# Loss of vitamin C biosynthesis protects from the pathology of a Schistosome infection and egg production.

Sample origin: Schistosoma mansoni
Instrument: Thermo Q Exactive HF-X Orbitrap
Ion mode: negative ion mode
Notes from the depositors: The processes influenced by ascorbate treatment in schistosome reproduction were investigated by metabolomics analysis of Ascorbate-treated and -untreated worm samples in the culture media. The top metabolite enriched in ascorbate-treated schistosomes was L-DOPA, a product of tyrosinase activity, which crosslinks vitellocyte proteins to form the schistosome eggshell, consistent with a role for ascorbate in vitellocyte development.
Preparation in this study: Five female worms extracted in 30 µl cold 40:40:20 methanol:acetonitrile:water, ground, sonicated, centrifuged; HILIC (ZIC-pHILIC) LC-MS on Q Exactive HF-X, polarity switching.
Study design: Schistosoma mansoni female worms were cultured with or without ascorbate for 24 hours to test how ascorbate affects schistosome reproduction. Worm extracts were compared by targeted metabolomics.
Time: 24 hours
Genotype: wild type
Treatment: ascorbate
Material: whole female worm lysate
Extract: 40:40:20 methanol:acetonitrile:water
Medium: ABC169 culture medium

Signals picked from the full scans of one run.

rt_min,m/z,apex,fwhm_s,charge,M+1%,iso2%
9.95,126.498,9.8e4,11,-,-,-
9.95,789.447,9.5e4,10,-,-,-
9.97,134.047,1.7e6,9,1,6,4
9.97,217.003,1.5e6,16,1,8,-
9.97,264.474,1.1e6,17,-,-,-
9.97,609.962,5.8e5,17,1,22,-
9.97,603.957,5.4e5,14,1,10,-
9.97,132.982,3.8e5,22,-,-,-
9.97,549.940,2.3e5,23,1,25,-
9.97,524.961,2.1e5,14,-,-,-
9.97,408.012,2.0e5,13,-,-,-
9.97,505.773,2.0e5,8,-,-,-
9.97,240.970,1.9e5,15,-,-,-
9.97,236.993,1.5e5,18,-,-,-
9.97,252.993,1.3e5,18,-,-,-
9.97,260.862,1.2e5,13,-,-,-
9.99,174.992,7.3e5,17,-,-,-
9.99,506.195,1.7e5,14,-,-,-
9.99,225.415,1.3e5,17,-,-,-
9.99,546.941,1.1e5,15,-,-,-
9.99,297.153,1.0e5,51,-,-,-
10.01,134.047,1.4e6,5,-,-,-
10.01,338.067,5.0e5,10,1,12,-
10.01,255.238,2.0e5,22,1,24,-
10.01,546.936,1.1e5,5,-,-,-
10.01,294.987,1.0e5,15,-,-,-
10.03,308.978,5.6e5,14,-,-,-
10.03,565.926,2.1e5,23,-,-,-
10.03,165.040,1.4e5,20,-,-,-
10.03,480.972,1.3e5,16,-,-,-
10.03,144.975,1.2e5,17,-,-,-
10.03,242.966,9.6e4,38,-,-,-
10.03,145.087,9.5e4,25,-,-,-
10.05,247.057,2.0e6,9,1,8,-
10.05,229.047,9.8e5,9,1,12,-
10.05,113.036,3.4e5,9,-,-,-
10.05,211.001,2.7e5,11,-,-,-
10.05,742.069,2.2e5,15,1,27,-
10.05,620.021,1.4e5,20,-,-,-
10.07,611.145,8.9e5,13,1,20,-
10.07,305.069,5.5e5,12,2,31,-
10.07,304.079,3.7e5,10,1,10,-
10.07,633.127,9.9e4,9,-,-,-
10.11,346.126,1.2e5,8,-,-,-
10.13,424.977,2.0e5,12,-,-,-
10.13,318.028,1.1e5,17,-,-,-
10.15,101.024,1.3e6,30,-,-,-
10.15,319.024,4.2e5,16,-,-,-
10.15,361.100,3.1e5,14,1,18,-
10.15,313.004,2.8e5,17,-,-,-
10.15,165.023,2.7e5,17,-,-,-
10.15,236.024,2.6e5,12,-,-,-
10.16,101.061,2.1e6,16,-,-,-
10.16,255.230,2.1e5,9,-,-,-
10.16,215.051,1.7e5,16,-,-,-
10.16,334.090,1.2e5,16,-,-,-
10.16,255.158,1.0e5,72,-,-,-
10.18,154.062,1.1e6,21,-,-,-
10.18,275.089,7.1e5,12,-,-,-
10.18,208.935,2.7e5,12,-,-,-
10.18,154.947,2.4e5,16,-,-,-
10.18,165.015,2.3e5,18,-,-,-
10.18,258.921,1.8e5,16,-,-,-
10.18,210.932,1.7e5,10,-,-,-
10.18,406.902,1.4e5,16,1,26,-
10.18,283.261,1.0e5,16,-,-,-
10.18,255.226,9.6e4,14,-,-,-
10.20,114.056,2.1e6,23,-,-,-
10.20,96.960,1.7e6,3,-,-,-
10.20,74.025,4.8e5,219,-,-,-
10.20,170.057,1.8e5,22,-,-,-
10.20,554.123,1.5e5,13,-,-,-
10.20,336.899,1.3e5,22,-,-,-
10.20,610.057,1.2e5,12,-,-,-
10.20,397.002,1.1e5,12,-,-,-
10.20,232.925,9.6e4,22,-,-,-
10.20,222.942,9.5e4,20,-,-,-
10.22,588.075,1.3e6,12,1,19,5
10.22,165.058,3.7e5,6,-,-,-
10.22,119.059,1.4e5,20,-,-,-
10.22,255.309,1.0e5,38,-,-,-
10.22,423.993,9.4e4,8,-,-,-
10.24,402.011,9.4e5,13,1,11,-
10.24,261.073,4.8e5,10,-,-,-
10.24,202.943,1.2e5,31,-,-,-
10.26,164.981,3.5e5,8,-,-,-
10.26,244.953,1.4e5,10,-,-,-
10.26,440.133,1.0e5,14,-,-,-
10.28,94.981,2.5e6,8,-,-,-
10.28,262.963,8.9e5,8,-,-,-
10.28,98.956,7.9e5,3,-,-,-
10.28,366.937,2.6e5,17,-,-,-
10.28,340.940,2.3e5,8,-,-,-
10.28,119.011,1.4e5,15,-,-,-
10.28,186.990,9.9e4,15,-,-,-
10.30,174.937,1.8e6,5,-,-,-
10.32,270.926,6.4e5,10,-,-,-
10.32,165.059,3.2e5,12,-,-,-
10.32,141.019,1.4e5,28,-,-,-
10.32,330.892,1.2e5,17,-,-,-
10.34,210.972,2.0e5,9,-,-,-
10.34,304.935,1.4e5,14,-,-,-
10.34,255.309,9.9e4,15,-,-,-
10.34,271.925,9.5e4,18,-,-,-
10.36,288.960,5.8e5,17,-,-,-
10.36,226.942,3.4e5,18,-,-,-
10.36,206.968,2.5e5,20,-,-,-
10.36,90.995,1.5e5,8,-,-,-
10.36,184.989,1.5e5,12,-,-,-
10.38,88.988,7.9e5,9,-,-,-
10.38,288.950,3.6e5,9,-,-,-
10.38,185.989,2.1e5,13,-,-,-
10.38,165.023,1.9e5,12,-,-,-
10.38,287.963,1.9e5,13,-,-,-
10.38,389.051,1.8e5,8,-,-,-
10.38,254.911,1.5e5,17,-,-,-
10.38,260.873,1.3e5,15,-,-,-
10.38,370.979,1.1e5,10,-,-,-
10.38,284.911,9.5e4,7,-,-,-
10.40,213.186,1.0e5,47,-,-,-
10.41,168.981,3.8e5,14,-,-,-
10.41,194.937,1.9e5,13,-,-,-
10.41,158.009,1.1e5,10,-,-,-
10.41,217.948,9.7e4,16,-,-,-
10.43,88.040,2.8e6,12,1,3,-
10.43,194.877,3.7e5,7,-,-,-
10.43,156.927,1.0e5,17,-,-,-
10.45,216.909,2.8e6,7,-,-,-
10.45,195.927,5.0e5,8,-,-,-
10.45,134.916,2.7e5,13,-,-,-
10.45,236.884,1.6e5,6,-,-,-
10.45,374.815,1.3e5,9,-,-,-
10.45,358.841,1.1e5,12,-,-,-
10.45,119.032,9.6e4,16,-,-,-
10.47,179.056,1.8e6,15,-,-,-
10.47,232.883,8.2e5,9,-,-,-
10.47,176.917,7.4e5,8,-,-,-
10.47,97.959,6.6e5,9,-,-,-
10.47,336.859,4.4e5,8,-,-,-
10.47,178.963,2.9e5,15,-,-,-
10.47,472.782,2.5e5,7,-,-,-
10.47,352.833,2.5e5,8,-,-,-
10.47,119.037,2.2e5,12,-,-,-
10.47,218.905,2.2e5,10,-,-,-
10.47,254.894,2.1e5,7,-,-,-
10.47,456.808,2.0e5,5,-,-,-
10.47,176.933,1.4e5,14,-,-,-
10.47,97.212,1.1e5,5,-,-,-
10.47,380.016,9.4e4,13,-,-,-
10.49,135.971,1.2e6,42,-,-,-
10.49,118.942,7.6e5,13,-,-,-
10.49,79.957,5.4e5,10,-,-,-
10.49,196.885,3.6e5,7,-,-,-
10.49,200.945,2.5e5,22,-,-,-
10.49,175.937,1.8e5,16,-,-,-
10.49,254.866,1.3e5,10,-,-,-
10.49,200.986,1.2e5,15,-,-,-
10.51,218.944,5.1e5,15,-,-,-
10.51,238.891,2.3e5,15,-,-,-
10.51,276.847,2.2e5,16,-,-,-
10.51,216.919,2.0e5,21,-,-,-
10.51,194.937,1.8e5,6,-,-,-
10.51,225.417,1.7e5,20,-,-,-
10.51,144.992,1.3e5,5,-,-,-
10.53,252.915,1.5e6,17,-,-,-
10.53,604.070,1.0e6,12,1,19,6
10.53,264.943,9.9e5,6,-,-,-
10.53,253.915,2.1e5,7,-,-,-
10.53,176.926,1.7e5,5,-,-,-
10.53,257.240,1.7e5,76,-,-,-
10.53,312.894,1.3e5,16,-,-,-
10.53,348.903,1.3e5,17,-,-,-
10.53,372.985,1.1e5,7,-,-,-
10.55,94.981,2.7e6,21,-,-,-
10.55,138.971,9.2e5,14,-,-,-
10.55,291.084,2.3e5,6,-,-,-
10.57,101.061,2.0e6,21,-,-,-
10.57,261.073,1.0e6,7,-,-,-
10.57,244.952,4.3e5,18,-,-,-
10.57,272.883,2.0e5,14,-,-,-
10.57,229.954,1.1e5,21,-,-,-
10.57,178.973,1.0e5,48,-,-,-
10.57,535.081,1.0e5,9,-,-,-
10.57,626.052,9.8e4,8,-,-,-
10.57,205.035,9.8e4,9,-,-,-
10.57,276.932,9.8e4,28,-,-,-
10.57,283.260,9.4e4,10,-,-,-
10.59,114.056,1.7e6,30,-,-,-
10.59,113.036,2.0e5,9,-,-,-
10.59,132.030,1.8e5,12,-,-,-
10.59,202.943,1.5e5,16,-,-,-
10.59,336.899,1.5e5,20,-,-,-
10.59,255.158,9.9e4,29,-,-,-
10.61,247.057,2.1e6,7,1,7,-
10.61,229.047,7.0e5,7,1,9,-
10.61,165.057,2.3e5,5,-,-,-
10.61,165.015,1.8e5,7,-,-,-
10.63,208.935,3.0e5,13,-,-,-
10.63,195.906,1.6e5,15,-,-,-
10.63,322.930,1.1e5,12,-,-,-
